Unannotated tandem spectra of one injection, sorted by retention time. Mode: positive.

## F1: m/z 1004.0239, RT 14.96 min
strong (>30%): 943.998
medium (5-30%): 339.221 409.910 451.802 477.412 680.877 761.645 779.633 792.421 797.628 835.005 837.076 854.112 869.310 922.007 929.172 943.886 944.982

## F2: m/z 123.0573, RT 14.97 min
strong (>30%): 123.055
medium (5-30%): 78.035 80.054 84.957 96.043 96.995 98.017 102.962 107.045 117.915 119.015
weak (<5%): 78.987

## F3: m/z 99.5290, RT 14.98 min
strong (>30%): 87.002 88.001 90.935 97.009 97.971 97.991

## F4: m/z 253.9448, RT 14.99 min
strong (>30%): 132.958 191.970
medium (5-30%): 90.947 114.948 130.963 137.050 150.963 153.976 155.971 167.917 173.958 173.983 201.166 211.004 214.985 225.905 246.012 252.207

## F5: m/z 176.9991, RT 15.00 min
strong (>30%): 98.975 150.966
medium (5-30%): 87.960 94.037 100.938 100.986 115.957 116.984 120.021 132.953 132.971 134.953 136.958 142.954 146.955 151.968 152.077 175.020

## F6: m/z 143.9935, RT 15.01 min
strong (>30%): 132.957
medium (5-30%): 81.957 84.959 87.987 90.946 97.966 98.011 98.959 100.942 102.990 110.952 111.003 115.977 118.941 119.023 120.973 123.960 142.115

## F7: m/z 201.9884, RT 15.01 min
strong (>30%): 98.975 116.984
medium (5-30%): 115.978 118.941 134.995 158.970 159.968 177.005 177.980
weak (<5%): 100.968 118.967 158.994 160.005 177.953 181.982 189.775 189.989 194.995

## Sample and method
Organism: Mus musculus
Mass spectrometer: maXis
Sample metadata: health: autism spectrum disorder model
Dataset: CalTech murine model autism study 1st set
